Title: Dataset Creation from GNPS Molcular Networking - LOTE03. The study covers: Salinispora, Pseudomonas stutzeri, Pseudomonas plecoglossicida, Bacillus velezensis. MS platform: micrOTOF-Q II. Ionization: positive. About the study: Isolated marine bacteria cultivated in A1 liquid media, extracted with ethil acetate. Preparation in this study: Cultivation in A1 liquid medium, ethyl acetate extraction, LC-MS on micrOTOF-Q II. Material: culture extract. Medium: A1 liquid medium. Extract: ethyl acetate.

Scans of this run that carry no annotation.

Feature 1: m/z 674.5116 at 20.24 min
- ABUNDANT: 657.477 / 674.503
- LESS ABUNDANT: 117.088 / 291.219 / 349.257 / 407.301 / 658.480
- LOW ABUNDANCE: 122.052 / 259.183 / 260.183 / 268.090 / 285.232 / 286.199 / 293.211 / 299.250 / 305.130 / 309.211 / 350.233 / 354.255 / 367.262 / 408.296 / 426.296 / 427.319 / 462.254 / 465.334 / 483.366 / 501.319 / 536.263 / 539.293 / 599.415 / 637.371 / 655.243 / 659.495 / 671.317 / 672.309 / 672.497

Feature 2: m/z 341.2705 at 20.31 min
- ABUNDANT: 296.304 / 297.289 / 307.261 / 309.132 / 323.129 / 325.225 / 339.256
- LESS ABUNDANT: 91.044 / 96.063 / 107.955 / 109.105 / 118.034 / 122.089 / 123.100 / 144.076 / 233.076 / 257.134 / 263.119 / 265.102 / 267.127 / 267.235 / 270.142 / 277.092 / 282.139 / 286.099 / 288.162 / 288.254 / 299.089 / 299.243 / 300.161 / 314.164 / 322.166 / 322.275 / 324.163 / 324.275 / 326.226

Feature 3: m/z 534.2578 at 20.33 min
- ABUNDANT: 327.143 / 345.153
- LESS ABUNDANT: 155.071 / 328.147 / 346.161 / 413.187 / 431.189 / 432.192 / 517.227 / 518.228 / 534.260
- LOW ABUNDANCE: 241.104 / 259.116 / 347.163

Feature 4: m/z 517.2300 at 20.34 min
- ABUNDANT: 357.274 / 515.267
- LESS ABUNDANT: 94.054 / 95.075 / 108.034 / 109.096 / 118.067 / 120.038 / 127.041 / 134.056 / 135.112 / 259.190 / 262.106 / 266.123 / 279.033 / 287.197 / 307.174 / 321.280 / 335.156 / 350.145 / 358.284 / 363.108 / 364.214 / 370.244 / 371.123 / 379.119 / 380.164 / 390.165 / 433.293 / 463.213 / 482.203 / 497.246 / 499.311 / 502.286 / 515.408 / 515.570

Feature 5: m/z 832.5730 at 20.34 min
- ABUNDANT: 440.279 / 441.284
- LESS ABUNDANT: 299.259 / 442.286
- LOW ABUNDANCE: 271.227 / 300.262 / 369.275 / 387.289 / 422.263 / 425.239 / 443.252

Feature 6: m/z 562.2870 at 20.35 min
- ABUNDANT: 562.287
- LESS ABUNDANT: 259.180 / 357.273
- LOW ABUNDANCE: 109.102 / 123.116 / 169.089 / 260.112 / 280.181 / 281.104 / 288.032 / 289.229 / 304.169 / 309.123 / 313.103 / 323.138 / 338.116 / 345.155 / 346.166 / 357.110 / 367.070 / 393.069 / 395.283 / 397.161 / 401.218 / 413.178 / 424.241 / 431.203 / 517.241 / 527.372 / 530.361 / 547.301 / 548.302 / 559.270 / 559.390 / 560.299 / 560.403

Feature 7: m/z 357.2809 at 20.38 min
- ABUNDANT: 357.279
- LESS ABUNDANT: 105.065 / 107.084 / 278.284 / 279.278 / 320.294 / 338.306 / 339.289
- LOW ABUNDANCE: 91.049 / 93.066 / 95.080 / 96.078 / 109.098 / 119.082 / 121.097 / 133.106 / 135.115 / 261.182 / 263.202 / 275.200 / 296.300 / 301.214 / 321.266 / 340.283

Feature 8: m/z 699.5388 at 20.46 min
- ABUNDANT: 289.227 / 307.239
- LESS ABUNDANT: 290.233
- LOW ABUNDANCE: 305.212 / 308.233

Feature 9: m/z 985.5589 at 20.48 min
- ABUNDANT: 493.281 / 494.285
- LESS ABUNDANT: 295.144 / 495.294
- LOW ABUNDANCE: 120.079 / 267.145 / 296.136 / 346.211 / 347.219 / 394.209 / 395.215 / 465.290 / 466.287

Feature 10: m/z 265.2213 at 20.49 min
- ABUNDANT: 91.048 / 95.080
- LESS ABUNDANT: 93.064 / 96.085 / 105.068 / 107.084 / 109.100 / 121.093 / 140.054 / 167.059 / 263.083
- LOW ABUNDANCE: 87.037 / 92.050 / 97.057 / 103.053 / 106.079 / 108.094 / 113.052 / 113.107 / 115.047 / 116.059 / 117.072 / 119.066 / 123.110 / 131.082 / 133.099 / 185.069 / 265.223

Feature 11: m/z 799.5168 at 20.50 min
- ABUNDANT: 289.226
- LESS ABUNDANT: 290.236 / 307.235
- LOW ABUNDANCE: 308.237 / 515.270

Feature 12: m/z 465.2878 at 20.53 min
- ABUNDANT: 120.081 / 267.149 / 273.196 / 289.227 / 295.140
- LESS ABUNDANT: 91.049 / 94.056 / 104.055 / 105.066 / 110.937 / 113.031 / 118.056 / 121.072 / 164.061 / 232.046 / 259.095 / 263.099 / 265.187 / 293.137 / 311.255 / 312.274 / 313.154 / 321.255 / 325.280 / 327.103 / 327.250 / 330.076 / 346.212 / 349.226 / 389.220 / 394.202 / 428.356 / 445.263 / 449.142 / 450.248 / 463.286

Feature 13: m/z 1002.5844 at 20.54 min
- ABUNDANT: 493.281
- LESS ABUNDANT: 295.143 / 394.213 / 494.284 / 515.261
- LOW ABUNDANCE: 346.213 / 347.216 / 395.209 / 465.289 / 495.286 / 510.311

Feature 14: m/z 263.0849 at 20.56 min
- ABUNDANT: 91.048 / 93.063 / 95.076 / 107.079 / 109.100 / 140.047
- LESS ABUNDANT: 90.991 / 94.112 / 103.044 / 105.076 / 106.068 / 113.035 / 113.081 / 119.088 / 120.029 / 121.106 / 126.035 / 131.092 / 132.129 / 139.889 / 141.056 / 144.068 / 147.111 / 166.067 / 167.062 / 185.078 / 244.081
- LOW ABUNDANCE: 97.117 / 125.083

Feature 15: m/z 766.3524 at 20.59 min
- ABUNDANT: 387.163 / 766.346
- LESS ABUNDANT: 275.213 / 301.126 / 302.124 / 307.224 / 345.153 / 431.196 / 473.207 / 515.259 / 517.229 / 559.240 / 603.265 / 645.261 / 749.336
- LOW ABUNDANCE: 109.096 / 289.224 / 327.165 / 346.193 / 367.130 / 388.171 / 402.167 / 406.176 / 411.250 / 413.171 / 432.199 / 474.216 / 491.188 / 499.248 / 516.253 / 560.214 / 577.524 / 578.528 / 689.303 / 764.329 / 764.570

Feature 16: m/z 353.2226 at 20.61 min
- ABUNDANT: 283.244
- LESS ABUNDANT: 280.131 / 284.243 / 301.256 / 302.255 / 336.195 / 337.199 / 353.221
- LOW ABUNDANCE: 91.051 / 95.081 / 105.060 / 130.029 / 289.239 / 306.135

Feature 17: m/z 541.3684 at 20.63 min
- ABUNDANT: 356.295
- LESS ABUNDANT: 339.266 / 357.297 / 374.304 / 392.316
- LOW ABUNDANCE: 132.042 / 368.297 / 375.314 / 504.345 / 505.334

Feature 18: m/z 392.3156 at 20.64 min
- ABUNDANT: 356.290
- LESS ABUNDANT: 105.064 / 109.118 / 120.044 / 121.027 / 133.099 / 149.030 / 167.078 / 172.106 / 278.107 / 280.208 / 286.094 / 286.207 / 287.180 / 299.143 / 302.221 / 305.199 / 311.182 / 315.145 / 321.267 / 323.255 / 339.287 / 340.116 / 340.263 / 354.219 / 355.277 / 357.273 / 372.291 / 373.232 / 374.356 / 375.160 / 375.268 / 376.167 / 377.230 / 382.253 / 390.267

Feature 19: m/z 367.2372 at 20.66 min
- ABUNDANT: 116.036 / 349.213 / 350.232 / 365.278
- LESS ABUNDANT: 91.043 / 93.061 / 101.071 / 103.067 / 107.083 / 109.056 / 111.049 / 113.089 / 114.086 / 123.095 / 129.018 / 132.966 / 133.020 / 257.204 / 262.836 / 268.115 / 279.243 / 288.143 / 291.171 / 296.116 / 297.183 / 301.209 / 305.299 / 309.121 / 315.213 / 322.219 / 322.302 / 332.159 / 334.198 / 335.275 / 350.016 / 365.174

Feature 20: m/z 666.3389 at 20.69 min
- ABUNDANT: 345.148 / 431.190
- LESS ABUNDANT: 108.043 / 275.218 / 276.242 / 284.147 / 287.137 / 305.149 / 329.212 / 341.138 / 346.162 / 348.260 / 354.327 / 359.213 / 363.202 / 374.289 / 383.091 / 391.196 / 391.302 / 393.278 / 411.261 / 432.193 / 433.168 / 454.225 / 458.301 / 459.245 / 477.222 / 517.224 / 551.511 / 563.260 / 648.237 / 649.301 / 650.355 / 651.291 / 663.431 / 664.396

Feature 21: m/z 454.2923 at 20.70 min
- ABUNDANT: 299.259
- LESS ABUNDANT: 103.048 / 105.064 / 275.207 / 300.263
- LOW ABUNDANCE: 95.076 / 106.066 / 120.047 / 282.281 / 288.083 / 316.073 / 342.254 / 372.201 / 395.252 / 399.318 / 401.351 / 420.147 / 435.270 / 436.304 / 438.168 / 439.298 / 452.262

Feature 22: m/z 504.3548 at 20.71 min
- ABUNDANT: 459.325
- LESS ABUNDANT: 105.061 / 107.042 / 117.065 / 214.115 / 254.011 / 263.079 / 275.222 / 284.234 / 291.218 / 293.226 / 298.263 / 300.094 / 339.229 / 344.269 / 383.251 / 411.267 / 427.289 / 460.320 / 461.319 / 471.257 / 501.384 / 502.242
- LOW ABUNDANCE: 149.094 / 280.182 / 283.159 / 342.225 / 347.261 / 348.298 / 365.136 / 368.120 / 368.229 / 376.180 / 402.322 / 468.196 / 502.428

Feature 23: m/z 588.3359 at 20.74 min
- ABUNDANT: 107.047 / 588.334
- LESS ABUNDANT: 100.073 / 285.243 / 304.101 / 570.314 / 586.340
- LOW ABUNDANCE: 108.054 / 112.078 / 121.064 / 266.121 / 271.235 / 276.217 / 286.235 / 287.243 / 289.238 / 297.138 / 299.210 / 305.212 / 308.236 / 317.163 / 334.141 / 347.122 / 378.128 / 381.156 / 387.148 / 431.146 / 432.185 / 440.808 / 504.340 / 506.356 / 507.148 / 523.345 / 555.367 / 571.326 / 573.401

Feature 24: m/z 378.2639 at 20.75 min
- ABUNDANT: 302.211
- LESS ABUNDANT: 284.198 / 303.216
- LOW ABUNDANCE: 360.248

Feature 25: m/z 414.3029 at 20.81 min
- ABUNDANT: 339.260 / 356.284
- LESS ABUNDANT: 105.059 / 106.078 / 107.081 / 109.055 / 119.079 / 127.071 / 130.066 / 260.138 / 271.195 / 272.211 / 275.208 / 296.299 / 298.090 / 302.187 / 319.343 / 320.152 / 321.260 / 329.046 / 329.204 / 337.282 / 342.167 / 356.424 / 357.291 / 359.077 / 362.257 / 367.250 / 369.106 / 378.182 / 381.365 / 395.249 / 397.264 / 398.280 / 412.230 / 412.417

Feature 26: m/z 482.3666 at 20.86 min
- ABUNDANT: 327.248 / 480.360
- LESS ABUNDANT: 92.049 / 105.067 / 107.074 / 117.089 / 221.126 / 253.211 / 260.057 / 261.094 / 264.163 / 279.091 / 285.241 / 295.095 / 295.239 / 296.239 / 303.280 / 304.048 / 308.122 / 310.213 / 313.275 / 328.255 / 344.072 / 346.984 / 353.081 / 357.250 / 401.246 / 414.338 / 432.331 / 445.283 / 446.228 / 451.335 / 462.288 / 464.314 / 465.319 / 467.344

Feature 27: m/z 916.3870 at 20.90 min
- ABUNDANT: 367.138 / 381.138 / 453.178
- LESS ABUNDANT: 275.009 / 281.108 / 282.114 / 284.095 / 284.206 / 299.103 / 302.145 / 311.246 / 320.088 / 347.267 / 350.052 / 362.072 / 381.258 / 383.169 / 412.130 / 427.232 / 431.116 / 458.492 / 460.127 / 466.117 / 470.189 / 473.191 / 512.070 / 551.061 / 555.257 / 557.242 / 559.212 / 569.202 / 607.738 / 659.355 / 727.288 / 814.416 / 884.496

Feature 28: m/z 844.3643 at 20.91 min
- ABUNDANT: 120.053 / 281.119 / 299.251 / 314.126 / 379.128 / 395.201 / 409.179 / 428.152 / 435.260 / 515.304 / 575.486 / 603.567 / 682.392 / 811.578 / 844.365
- LESS ABUNDANT: 274.110 / 275.077 / 281.199 / 301.158 / 317.254 / 340.140 / 341.162 / 343.208 / 366.236 / 381.203 / 399.167 / 400.216 / 402.343 / 411.304 / 440.153 / 483.152 / 507.424 / 635.073 / 654.241 / 664.389 / 761.754

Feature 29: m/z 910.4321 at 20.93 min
- ABUNDANT: 295.139 / 345.153 / 346.151 / 359.171 / 367.136 / 381.150 / 431.195 / 432.190 / 445.204 / 446.207 / 453.164 / 467.177 / 517.237 / 532.251 / 533.253 / 551.252 / 553.232 / 619.297 / 895.413
- LESS ABUNDANT: 281.096 / 327.141 / 341.170 / 347.169 / 385.143 / 447.227 / 449.195 / 450.196 / 463.215 / 464.220 / 518.219 / 539.224 / 617.268 / 618.266 / 639.258 / 809.362 / 894.428

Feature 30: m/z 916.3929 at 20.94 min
- ABUNDANT: 281.088 / 368.127 / 369.142
- LESS ABUNDANT: 271.970 / 283.100 / 296.109 / 297.140 / 302.129 / 310.139 / 367.133 / 382.155 / 383.147 / 388.207 / 389.161 / 426.233 / 437.294 / 444.279 / 453.154 / 455.174 / 468.168 / 470.193 / 471.168 / 472.183 / 474.171 / 486.168 / 509.434 / 554.223 / 582.144 / 628.208 / 642.206 / 643.277 / 727.300 / 728.319 / 734.256 / 838.613 / 841.430

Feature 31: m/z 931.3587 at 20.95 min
- ABUNDANT: 317.074 / 389.181 / 432.126 / 483.141 / 488.153 / 557.173 / 574.346 / 600.181 / 658.226 / 847.310
- LESS ABUNDANT: 121.068 / 285.121 / 315.152 / 320.186 / 338.084 / 341.287 / 349.241 / 399.235 / 441.293 / 467.269 / 470.132 / 481.300 / 487.174 / 558.147 / 578.177 / 587.070 / 588.199 / 589.319 / 610.099 / 655.412 / 657.266 / 683.260 / 724.209 / 761.229 / 848.290 / 880.528

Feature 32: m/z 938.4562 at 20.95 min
- ABUNDANT: 284.160 / 289.079 / 309.178 / 323.217 / 331.169 / 365.145 / 367.204 / 371.177 / 389.233 / 408.223 / 424.207 / 426.131 / 451.186 / 455.243 / 458.259 / 463.266 / 467.236 / 472.330 / 505.236 / 509.341 / 510.322 / 512.162 / 514.232 / 516.357 / 520.285 / 533.232 / 556.050 / 560.263 / 611.205 / 623.089 / 642.343 / 719.399 / 723.341 / 725.274 / 768.018 / 861.367

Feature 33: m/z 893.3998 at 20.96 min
- ABUNDANT: 345.148 / 432.185 / 449.078 / 517.214 / 535.541 / 552.496
- LESS ABUNDANT: 140.047 / 173.085 / 288.166 / 300.220 / 310.980 / 322.103 / 323.129 / 346.146 / 356.296 / 358.653 / 360.181 / 371.364 / 385.150 / 414.171 / 431.178 / 450.186 / 456.166 / 463.207 / 464.216 / 501.271 / 513.273 / 519.244 / 536.560 / 551.522 / 553.480 / 604.303 / 635.302 / 809.375 / 845.357 / 878.210

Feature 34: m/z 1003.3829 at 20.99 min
- ABUNDANT: 1003.381
- LOW ABUNDANCE: 297.065 / 315.075 / 383.105 / 401.120 / 469.147 / 470.156 / 487.148 / 488.160 / 489.138 / 555.176 / 556.194 / 557.179 / 573.191 / 574.189 / 575.197 / 641.230 / 642.228 / 643.229 / 659.228 / 660.234 / 661.223 / 727.256 / 728.256 / 729.281 / 745.261 / 746.267 / 813.299 / 814.311 / 815.282 / 831.302 / 832.316 / 900.345 / 901.327 / 917.337 / 918.341

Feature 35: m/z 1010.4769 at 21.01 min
- ABUNDANT: 1010.477
- LOW ABUNDANCE: 155.070 / 156.066 / 259.111 / 303.080 / 321.096 / 322.094 / 327.138 / 345.150 / 346.156 / 362.073 / 389.123 / 390.123 / 391.133 / 407.144 / 413.195 / 431.183 / 434.068 / 442.270 / 475.147 / 476.147 / 493.182 / 494.154 / 517.196 / 518.221 / 535.246 / 561.194 / 562.192 / 563.190 / 579.179 / 621.240 / 666.230 / 689.308 / 751.265 / 775.349 / 880.407

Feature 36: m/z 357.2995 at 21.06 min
- ABUNDANT: 340.267
- LESS ABUNDANT: 278.292 / 296.292 / 341.278 / 342.246
- LOW ABUNDANCE: 95.074 / 105.025 / 116.140 / 121.067 / 122.082 / 123.976 / 133.090 / 141.887 / 169.095 / 259.214 / 280.279 / 296.148 / 298.111 / 305.261 / 306.296 / 307.172 / 317.139 / 320.242 / 321.219 / 322.006 / 322.230 / 323.253 / 324.121 / 327.133 / 338.136 / 338.303 / 339.087 / 339.264 / 352.916 / 355.179 / 355.315

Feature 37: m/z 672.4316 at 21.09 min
- ABUNDANT: 313.274 / 331.280
- LESS ABUNDANT: 314.277 / 332.283
- LOW ABUNDANCE: 95.079 / 109.093 / 279.108 / 289.191 / 291.217 / 325.103 / 398.160 / 458.297 / 637.372 / 657.461 / 670.372

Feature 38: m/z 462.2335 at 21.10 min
- ABUNDANT: 259.102 / 345.167 / 359.166 / 445.198 / 446.352 / 460.327
- LESS ABUNDANT: 102.066 / 109.074 / 119.078 / 120.045 / 121.089 / 266.152 / 271.266 / 273.166 / 285.113 / 296.078 / 319.133 / 324.098 / 327.201 / 334.091 / 338.302 / 341.169 / 342.706 / 347.201 / 356.300 / 357.078 / 381.121 / 386.166 / 398.272 / 399.104 / 419.204 / 422.696 / 427.294 / 428.300 / 442.440 / 446.199

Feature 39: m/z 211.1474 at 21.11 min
- ABUNDANT: 115.049
- LESS ABUNDANT: 85.002 / 91.052 / 92.048 / 93.066 / 95.078 / 96.044 / 97.075 / 98.053 / 101.007 / 109.079 / 109.133 / 113.054 / 114.075 / 116.051 / 122.060 / 135.927 / 138.082 / 139.099 / 192.070
- LOW ABUNDANCE: 101.082 / 107.139 / 114.926 / 120.125 / 140.038

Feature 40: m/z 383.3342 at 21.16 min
- ABUNDANT: 365.319
- LESS ABUNDANT: 95.083 / 105.064 / 366.315 / 367.294 / 383.336
- LOW ABUNDANCE: 97.074 / 107.094 / 113.053 / 119.085 / 127.052 / 261.120 / 283.219 / 292.062 / 295.241 / 323.343 / 331.271 / 345.232 / 348.250 / 363.281 / 368.221 / 381.255
